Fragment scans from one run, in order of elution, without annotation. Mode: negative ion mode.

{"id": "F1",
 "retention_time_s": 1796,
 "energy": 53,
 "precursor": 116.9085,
 "mz": [51.267, 58.469, 68.261, 99.927],
 "intensity": [0.13, 0.15, 0.17, 1.00]}

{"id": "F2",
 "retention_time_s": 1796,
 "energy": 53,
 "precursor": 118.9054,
 "mz": [51.002, 56.775, 61.643, 80.894, 83.755, 85.243, 93.462],
 "intensity": [0.85, 0.66, 0.84, 0.84, 0.92, 0.98, 1.00]}

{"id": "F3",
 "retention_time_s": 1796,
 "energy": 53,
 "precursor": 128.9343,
 "mz": [55.809, 57.082, 59.897, 69.779, 104.067, 118.527],
 "intensity": [0.79, 0.71, 0.78, 0.76, 0.89, 1.00]}

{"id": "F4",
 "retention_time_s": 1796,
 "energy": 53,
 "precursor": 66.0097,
 "mz": [53.609, 54.131, 59.312, 66.010],
 "intensity": [0.06, 0.06, 0.06, 1.00]}

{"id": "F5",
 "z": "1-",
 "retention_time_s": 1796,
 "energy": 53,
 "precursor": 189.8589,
 "mz": [50.637, 51.985, 53.424, 61.988, 89.240, 96.211, 114.094, 147.741],
 "intensity": [0.72, 0.75, 0.76, 0.85, 0.81, 0.86, 1.00, 0.89]}

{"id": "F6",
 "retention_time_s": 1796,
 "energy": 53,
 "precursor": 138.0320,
 "mz": [51.446, 51.657, 56.853, 58.373, 71.928, 81.362, 88.742, 90.789, 122.202],
 "intensity": [0.65, 0.84, 0.82, 0.91, 1.00, 0.96, 0.91, 0.92, 0.95]}

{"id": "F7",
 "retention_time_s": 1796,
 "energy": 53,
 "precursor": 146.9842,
 "mz": [61.988],
 "intensity": [1.00]}

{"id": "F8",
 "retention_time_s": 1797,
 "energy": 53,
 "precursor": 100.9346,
 "mz": [74.618, 78.941, 87.672],
 "intensity": [0.84, 0.92, 1.00]}

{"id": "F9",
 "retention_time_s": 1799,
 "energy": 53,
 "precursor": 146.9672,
 "mz": [61.988, 120.126],
 "intensity": [1.00, 0.03]}

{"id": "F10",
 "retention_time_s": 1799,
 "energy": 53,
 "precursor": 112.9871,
 "mz": [61.956, 68.996, 91.978, 97.109],
 "intensity": [0.22, 1.00, 0.32, 0.27]}

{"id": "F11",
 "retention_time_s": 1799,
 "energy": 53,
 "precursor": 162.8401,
 "mz": [61.974, 79.957, 112.071, 162.841],
 "intensity": [0.21, 0.22, 0.22, 1.00]}

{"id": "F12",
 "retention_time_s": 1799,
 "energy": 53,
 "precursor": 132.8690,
 "mz": [68.048, 83.939, 117.860, 132.869],
 "intensity": [0.72, 0.62, 0.62, 1.00]}

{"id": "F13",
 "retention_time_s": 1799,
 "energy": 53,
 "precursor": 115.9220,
 "mz": [55.817, 59.020, 71.726],
 "intensity": [0.89, 1.00, 0.94]}

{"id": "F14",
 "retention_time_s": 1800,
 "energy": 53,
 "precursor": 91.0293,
 "mz": [50.197, 71.838],
 "intensity": [1.00, 0.86]}

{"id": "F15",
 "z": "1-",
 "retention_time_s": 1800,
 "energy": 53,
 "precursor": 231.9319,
 "mz": [50.827, 52.731, 68.760, 75.347, 79.481, 80.301, 91.756, 154.843, 159.060],
 "intensity": [0.79, 0.82, 0.82, 0.91, 0.79, 0.84, 0.76, 0.89, 1.00]}

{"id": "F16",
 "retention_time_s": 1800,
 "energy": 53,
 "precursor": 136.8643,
 "mz": [52.699, 54.558, 60.877, 91.975, 124.053],
 "intensity": [0.44, 0.47, 0.53, 1.00, 0.54]}

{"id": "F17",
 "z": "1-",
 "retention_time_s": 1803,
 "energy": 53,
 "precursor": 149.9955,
 "mz": [51.093, 58.135, 60.365, 80.326, 87.344, 91.534, 128.256, 149.995],
 "intensity": [0.88, 0.86, 0.82, 0.94, 0.96, 0.91, 0.99, 1.00]}

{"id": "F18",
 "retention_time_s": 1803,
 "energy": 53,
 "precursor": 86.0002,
 "mz": [52.878, 56.598, 67.616, 79.598, 82.172, 86.000],
 "intensity": [0.32, 0.28, 0.31, 0.30, 0.36, 1.00]}

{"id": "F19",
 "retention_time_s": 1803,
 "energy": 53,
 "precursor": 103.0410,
 "mz": [58.170, 60.657, 87.413, 91.486, 96.800],
 "intensity": [0.63, 0.56, 1.00, 0.68, 0.78]}

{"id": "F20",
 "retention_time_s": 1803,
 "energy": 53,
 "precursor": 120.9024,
 "mz": [77.342, 80.276, 96.037, 97.111, 97.957, 108.594],
 "intensity": [0.80, 0.87, 1.00, 0.75, 0.74, 0.83]}

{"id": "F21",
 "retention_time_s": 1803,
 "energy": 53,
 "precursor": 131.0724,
 "mz": [91.976, 118.732, 126.122, 128.273],
 "intensity": [1.00, 0.89, 0.90, 0.87]}

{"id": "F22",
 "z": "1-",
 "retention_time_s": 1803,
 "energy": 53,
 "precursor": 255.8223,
 "mz": [54.282, 78.181, 79.139, 80.830, 80.855, 89.418, 90.393, 140.631, 154.089, 178.303, 245.354],
 "intensity": [0.63, 0.85, 0.80, 0.82, 0.79, 0.74, 0.84, 0.94, 0.86, 1.00, 0.85]}

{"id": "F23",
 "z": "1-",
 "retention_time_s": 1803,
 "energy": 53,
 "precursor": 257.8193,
 "mz": [66.315, 206.717, 236.583],
 "intensity": [0.91, 0.97, 1.00]}

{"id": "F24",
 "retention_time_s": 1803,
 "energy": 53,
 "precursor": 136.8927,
 "mz": [50.018, 60.894, 82.696, 108.308],
 "intensity": [0.72, 0.76, 1.00, 0.88]}

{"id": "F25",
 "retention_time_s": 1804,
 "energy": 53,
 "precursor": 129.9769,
 "mz": [59.962, 63.031, 64.000, 100.038],
 "intensity": [0.78, 0.92, 0.92, 1.00]}

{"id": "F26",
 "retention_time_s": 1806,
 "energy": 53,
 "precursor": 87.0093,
 "mz": [50.490, 50.557, 55.670, 58.286, 87.009],
 "intensity": [0.79, 0.79, 0.92, 0.90, 1.00]}

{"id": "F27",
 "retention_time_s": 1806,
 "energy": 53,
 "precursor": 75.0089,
 "mz": [51.278, 65.838, 75.009],
 "intensity": [0.42, 0.37, 1.00]}

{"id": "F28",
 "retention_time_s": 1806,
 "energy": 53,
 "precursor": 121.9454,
 "mz": [55.130, 60.983, 61.988, 71.196, 79.367, 81.678, 102.622, 117.840],
 "intensity": [0.17, 0.14, 1.00, 0.14, 0.21, 0.15, 0.16, 0.17]}

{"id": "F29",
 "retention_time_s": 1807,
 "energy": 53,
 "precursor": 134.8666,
 "mz": [63.067, 78.886, 119.897, 134.867],
 "intensity": [0.33, 0.29, 0.35, 1.00]}

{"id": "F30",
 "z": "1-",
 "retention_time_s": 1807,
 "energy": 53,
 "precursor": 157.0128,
 "mz": [52.986, 55.068, 83.115, 89.025, 121.139],
 "intensity": [0.39, 0.42, 0.44, 1.00, 0.44]}

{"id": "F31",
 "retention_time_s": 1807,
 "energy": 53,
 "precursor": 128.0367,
 "mz": [82.773, 91.976, 94.189],
 "intensity": [0.91, 1.00, 0.83]}

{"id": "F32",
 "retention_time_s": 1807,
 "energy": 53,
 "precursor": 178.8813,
 "mz": [54.487, 57.976, 77.588, 88.802, 108.398, 114.606, 116.142, 178.882],
 "intensity": [0.57, 1.00, 0.66, 0.68, 0.81, 0.63, 0.66, 0.83]}

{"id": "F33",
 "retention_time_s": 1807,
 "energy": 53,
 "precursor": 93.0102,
 "mz": [57.549, 57.584, 82.047, 93.010],
 "intensity": [0.29, 0.27, 0.30, 1.00]}

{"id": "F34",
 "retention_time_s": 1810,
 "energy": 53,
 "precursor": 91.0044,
 "mz": [54.143, 60.711, 61.417, 70.667, 73.611, 78.922, 87.806],
 "intensity": [0.51, 0.58, 0.56, 0.59, 0.67, 0.60, 1.00]}

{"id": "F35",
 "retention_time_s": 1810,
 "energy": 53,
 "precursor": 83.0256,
 "mz": [55.635, 57.429, 74.799, 83.025],
 "intensity": [0.37, 0.35, 0.34, 1.00]}

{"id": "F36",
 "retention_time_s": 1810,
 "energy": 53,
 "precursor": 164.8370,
 "mz": [62.361, 69.104, 71.581, 85.440, 117.465],
 "intensity": [0.87, 0.81, 0.99, 1.00, 0.99]}

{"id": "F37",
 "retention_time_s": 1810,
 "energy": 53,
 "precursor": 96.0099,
 "mz": [74.415],
 "intensity": [1.00]}

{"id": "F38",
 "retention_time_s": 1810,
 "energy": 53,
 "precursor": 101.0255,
 "mz": [54.103, 62.267, 64.298, 91.974],
 "intensity": [0.90, 0.92, 1.00, 0.96]}

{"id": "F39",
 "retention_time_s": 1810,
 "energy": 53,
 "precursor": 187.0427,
 "mz": [53.603, 58.920, 69.655, 72.195, 74.516, 89.153, 91.973, 117.289, 158.439, 175.451],
 "intensity": [0.84, 0.72, 0.83, 0.76, 0.79, 0.90, 0.97, 0.85, 1.00, 0.88]}

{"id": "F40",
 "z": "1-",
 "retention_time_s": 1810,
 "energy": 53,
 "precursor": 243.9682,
 "mz": [66.752, 99.927, 105.119, 147.254, 199.094],
 "intensity": [0.53, 1.00, 0.55, 0.56, 0.60]}

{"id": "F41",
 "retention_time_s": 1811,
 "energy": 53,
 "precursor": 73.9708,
 "mz": [57.320, 60.104, 62.955, 65.362, 69.795],
 "intensity": [0.97, 0.91, 0.90, 0.92, 1.00]}

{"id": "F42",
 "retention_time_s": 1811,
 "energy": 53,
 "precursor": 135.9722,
 "mz": [53.688, 56.555, 58.296, 58.654, 60.243, 66.469, 77.999, 127.503, 135.972],
 "intensity": [0.58, 0.57, 0.64, 0.63, 0.61, 0.67, 0.83, 0.66, 1.00]}

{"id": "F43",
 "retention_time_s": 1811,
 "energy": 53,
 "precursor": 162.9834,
 "mz": [53.562, 59.291, 59.765, 68.468, 91.973, 149.087],
 "intensity": [1.00, 0.77, 0.70, 0.73, 0.86, 0.94]}

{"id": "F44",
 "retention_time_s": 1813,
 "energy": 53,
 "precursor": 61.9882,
 "mz": [61.988],
 "intensity": [1.00]}

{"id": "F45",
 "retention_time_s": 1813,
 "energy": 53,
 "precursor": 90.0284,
 "mz": [57.482, 61.786, 63.393, 82.864, 90.029],
 "intensity": [0.20, 0.20, 0.19, 0.25, 1.00]}

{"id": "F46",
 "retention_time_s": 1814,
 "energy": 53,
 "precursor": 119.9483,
 "mz": [51.558, 58.498, 58.787, 60.440, 61.988, 73.862, 75.825, 97.636, 107.791],
 "intensity": [0.05, 0.04, 0.04, 0.04, 1.00, 0.05, 0.04, 0.04, 0.05]}

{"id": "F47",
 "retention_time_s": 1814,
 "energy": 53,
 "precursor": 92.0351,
 "mz": [56.011, 92.035],
 "intensity": [0.51, 1.00]}

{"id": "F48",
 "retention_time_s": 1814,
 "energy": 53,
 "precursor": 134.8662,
 "mz": [99.927, 108.558, 134.867],
 "intensity": [0.62, 0.46, 1.00]}

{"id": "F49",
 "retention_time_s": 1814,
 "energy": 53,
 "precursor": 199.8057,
 "mz": [85.998, 109.107, 109.128, 110.018],
 "intensity": [0.93, 0.90, 0.86, 1.00]}

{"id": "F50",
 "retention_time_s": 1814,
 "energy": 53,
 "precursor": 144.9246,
 "mz": [50.853, 59.693, 64.203, 73.695, 84.187, 90.538, 102.003],
 "intensity": [0.73, 0.77, 0.80, 0.89, 0.82, 0.79, 1.00]}

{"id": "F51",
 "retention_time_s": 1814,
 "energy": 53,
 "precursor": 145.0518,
 "mz": [63.604, 64.062, 91.020],
 "intensity": [1.00, 0.77, 0.87]}

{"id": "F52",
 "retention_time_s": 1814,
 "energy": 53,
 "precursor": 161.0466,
 "mz": [52.892, 62.177, 69.710, 91.972, 95.922],
 "intensity": [0.67, 0.79, 0.72, 1.00, 0.90]}

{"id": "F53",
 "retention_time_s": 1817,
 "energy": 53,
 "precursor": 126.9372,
 "mz": [52.500, 53.964, 62.996, 73.459, 88.920],
 "intensity": [0.78, 0.73, 0.78, 0.92, 1.00]}

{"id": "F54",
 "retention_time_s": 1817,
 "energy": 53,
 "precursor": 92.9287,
 "mz": [63.055, 65.015, 65.943, 92.929],
 "intensity": [0.39, 1.00, 0.39, 0.62]}

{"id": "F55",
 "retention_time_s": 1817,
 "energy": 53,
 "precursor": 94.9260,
 "mz": [53.303, 55.584, 55.904, 56.286, 65.384, 76.979, 84.722, 85.279],
 "intensity": [0.81, 0.89, 0.89, 0.78, 0.92, 0.92, 1.00, 0.85]}

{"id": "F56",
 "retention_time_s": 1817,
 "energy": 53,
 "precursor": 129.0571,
 "mz": [57.116, 62.157, 68.158, 69.413, 76.888, 78.531, 81.131, 99.180, 101.809, 107.041],
 "intensity": [0.90, 0.78, 1.00, 0.81, 0.97, 0.78, 0.91, 0.99, 0.97, 0.89]}

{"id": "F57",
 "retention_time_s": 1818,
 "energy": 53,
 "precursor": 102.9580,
 "mz": [56.580, 75.919, 79.009, 101.223, 101.272],
 "intensity": [1.00, 0.93, 0.87, 0.74, 0.74]}

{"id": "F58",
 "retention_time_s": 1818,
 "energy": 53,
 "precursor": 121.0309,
 "mz": [53.754, 55.433, 58.418, 65.179, 72.018, 80.839, 81.770, 98.750, 118.382, 121.031],
 "intensity": [0.72, 0.64, 0.71, 0.81, 0.63, 0.73, 0.81, 0.86, 0.72, 1.00]}

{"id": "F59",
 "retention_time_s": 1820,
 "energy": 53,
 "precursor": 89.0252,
 "mz": [71.014, 87.009, 89.025],
 "intensity": [0.03, 0.02, 1.00]}

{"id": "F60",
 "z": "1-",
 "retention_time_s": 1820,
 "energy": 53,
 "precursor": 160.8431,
 "mz": [61.060, 75.377, 78.424, 79.329, 86.864, 105.748, 133.548, 142.297, 160.844],
 "intensity": [0.50, 0.52, 0.46, 0.50, 0.53, 0.53, 0.59, 0.56, 1.00]}

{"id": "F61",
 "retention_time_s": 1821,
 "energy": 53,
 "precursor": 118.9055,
 "mz": [53.860, 54.686, 55.327, 76.474, 101.554, 104.493, 105.135, 105.410, 110.959],
 "intensity": [0.81, 0.92, 0.79, 0.85, 0.79, 0.91, 0.83, 0.85, 1.00]}

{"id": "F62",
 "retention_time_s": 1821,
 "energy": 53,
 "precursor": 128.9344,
 "mz": [59.217, 65.769, 69.131, 71.185, 73.932, 78.741],
 "intensity": [0.81, 0.84, 0.99, 0.88, 0.79, 1.00]}

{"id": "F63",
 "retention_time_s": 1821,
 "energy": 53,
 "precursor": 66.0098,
 "mz": [53.550, 62.834, 64.093, 66.010],
 "intensity": [0.07, 0.06, 0.06, 1.00]}

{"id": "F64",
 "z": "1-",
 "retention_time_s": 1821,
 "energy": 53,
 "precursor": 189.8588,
 "mz": [91.933, 91.974, 113.123, 163.161],
 "intensity": [0.80, 0.86, 0.80, 1.00]}

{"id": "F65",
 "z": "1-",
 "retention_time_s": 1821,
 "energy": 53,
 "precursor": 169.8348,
 "mz": [91.975, 98.993, 119.991, 134.866],
 "intensity": [0.80, 0.72, 0.81, 1.00]}

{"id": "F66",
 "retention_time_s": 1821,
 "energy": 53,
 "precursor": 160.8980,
 "mz": [63.941, 68.013, 85.000, 91.892],
 "intensity": [0.88, 0.86, 0.81, 1.00]}

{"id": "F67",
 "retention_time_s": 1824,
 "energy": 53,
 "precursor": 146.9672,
 "mz": [59.738, 61.988, 102.264, 103.196],
 "intensity": [0.03, 1.00, 0.03, 0.03]}

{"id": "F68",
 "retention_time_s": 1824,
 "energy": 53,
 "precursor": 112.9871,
 "mz": [51.447, 61.787, 68.983, 68.996],
 "intensity": [0.26, 0.31, 0.28, 1.00]}

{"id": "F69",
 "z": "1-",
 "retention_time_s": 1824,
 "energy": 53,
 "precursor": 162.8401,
 "mz": [65.745, 128.049, 162.840],
 "intensity": [0.37, 0.40, 1.00]}

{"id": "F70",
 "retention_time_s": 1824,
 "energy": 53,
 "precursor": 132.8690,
 "mz": [53.501, 57.936, 68.397, 106.185, 132.869],
 "intensity": [0.48, 0.57, 0.64, 0.56, 1.00]}

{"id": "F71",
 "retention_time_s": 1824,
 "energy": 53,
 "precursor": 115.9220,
 "mz": [59.617, 94.325],
 "intensity": [0.84, 1.00]}

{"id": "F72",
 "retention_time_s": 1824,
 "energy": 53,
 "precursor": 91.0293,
 "mz": [56.865, 62.970, 66.849],
 "intensity": [0.76, 1.00, 0.87]}

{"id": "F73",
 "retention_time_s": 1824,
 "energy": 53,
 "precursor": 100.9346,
 "mz": [53.111, 53.526, 77.136, 79.808, 91.062],
 "intensity": [0.83, 0.79, 0.81, 0.85, 1.00]}

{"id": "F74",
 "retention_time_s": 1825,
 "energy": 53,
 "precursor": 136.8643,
 "mz": [52.006, 69.540, 81.479, 82.382, 86.551],
 "intensity": [0.83, 0.89, 0.90, 1.00, 0.80]}

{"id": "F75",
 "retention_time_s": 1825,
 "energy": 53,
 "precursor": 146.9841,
 "mz": [60.976, 61.988, 89.025, 91.568, 119.653],
 "intensity": [0.03, 1.00, 0.05, 0.03, 0.03]}

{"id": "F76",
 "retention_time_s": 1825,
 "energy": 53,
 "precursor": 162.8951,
 "mz": [52.234, 61.989, 92.201, 93.123, 105.275, 108.964, 116.439, 127.469],
 "intensity": [0.89, 0.95, 0.89, 0.83, 0.81, 0.87, 1.00, 0.85]}

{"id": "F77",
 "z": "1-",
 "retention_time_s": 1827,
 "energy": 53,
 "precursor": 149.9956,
 "mz": [52.584, 78.925, 104.273, 131.600],
 "intensity": [1.00, 0.85, 0.98, 0.96]}

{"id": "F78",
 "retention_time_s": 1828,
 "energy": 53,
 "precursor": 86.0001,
 "mz": [51.890, 54.502, 57.325, 70.326, 80.520, 86.000],
 "intensity": [0.37, 0.26, 0.29, 0.29, 0.34, 1.00]}

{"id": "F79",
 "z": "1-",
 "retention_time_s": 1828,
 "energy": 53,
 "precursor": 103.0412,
 "mz": [53.081, 56.729, 58.957, 60.055, 67.276, 73.711, 88.608],
 "intensity": [1.00, 0.78, 0.77, 0.78, 0.77, 0.77, 0.82]}

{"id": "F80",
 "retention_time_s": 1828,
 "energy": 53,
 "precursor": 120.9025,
 "mz": [51.531, 52.449, 61.824, 62.905, 67.386, 69.884, 71.492, 84.598, 102.517],
 "intensity": [0.84, 0.75, 0.72, 0.84, 0.86, 0.89, 0.69, 1.00, 0.82]}

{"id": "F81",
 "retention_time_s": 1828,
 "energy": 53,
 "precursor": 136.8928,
 "mz": [63.138, 91.973, 130.222],
 "intensity": [0.61, 1.00, 0.76]}

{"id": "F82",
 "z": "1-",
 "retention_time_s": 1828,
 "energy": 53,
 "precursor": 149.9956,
 "mz": [72.554, 73.397, 86.912],
 "intensity": [0.84, 0.94, 1.00]}

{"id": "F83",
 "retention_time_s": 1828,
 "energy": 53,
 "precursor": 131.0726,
 "mz": [74.108, 79.082, 80.643],
 "intensity": [0.95, 1.00, 0.94]}

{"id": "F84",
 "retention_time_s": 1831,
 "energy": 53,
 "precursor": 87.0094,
 "mz": [54.977, 57.107, 69.405, 74.276],
 "intensity": [0.78, 0.78, 0.74, 1.00]}

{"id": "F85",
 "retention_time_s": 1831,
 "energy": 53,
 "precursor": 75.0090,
 "mz": [53.931, 56.511, 65.193, 71.582, 75.009],
 "intensity": [0.32, 0.34, 0.29, 0.34, 1.00]}

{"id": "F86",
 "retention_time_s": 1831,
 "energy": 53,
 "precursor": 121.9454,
 "mz": [51.509, 58.872, 61.094, 61.988, 66.650, 76.656, 110.502],
 "intensity": [0.13, 0.11, 0.14, 1.00, 0.14, 0.14, 0.14]}

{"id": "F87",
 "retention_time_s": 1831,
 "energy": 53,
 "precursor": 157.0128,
 "mz": [51.044, 60.776, 89.025, 97.706],
 "intensity": [0.69, 0.91, 1.00, 0.90]}

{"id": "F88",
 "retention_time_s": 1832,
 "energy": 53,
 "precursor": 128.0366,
 "mz": [50.677, 78.839, 91.973],
 "intensity": [0.59, 0.70, 1.00]}

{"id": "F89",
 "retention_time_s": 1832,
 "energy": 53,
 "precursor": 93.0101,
 "mz": [61.934, 65.015, 93.011],
 "intensity": [0.41, 0.50, 1.00]}

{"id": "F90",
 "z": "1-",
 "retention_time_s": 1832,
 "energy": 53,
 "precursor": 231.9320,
 "mz": [54.803, 57.255, 62.312, 65.098, 100.720],
 "intensity": [0.87, 0.83, 1.00, 0.88, 0.93]}

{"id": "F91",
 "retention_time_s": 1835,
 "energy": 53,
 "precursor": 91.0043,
 "mz": [52.219, 52.474, 56.251, 56.282, 59.217, 60.081, 64.418, 85.439],
 "intensity": [0.83, 0.80, 0.84, 0.86, 0.81, 0.76, 0.89, 1.00]}

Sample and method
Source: Rattus norvegicus
Mass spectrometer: Thermo Q Exactive Orbitrap
Preparation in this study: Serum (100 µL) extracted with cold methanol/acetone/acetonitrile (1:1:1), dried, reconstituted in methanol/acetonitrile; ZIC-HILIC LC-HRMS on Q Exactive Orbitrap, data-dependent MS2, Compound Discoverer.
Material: serum
Treatment: fluoxetine
Time: 3 weeks treatment
Health: control (group housed)
Dose: 15 mg/kg/day
Title: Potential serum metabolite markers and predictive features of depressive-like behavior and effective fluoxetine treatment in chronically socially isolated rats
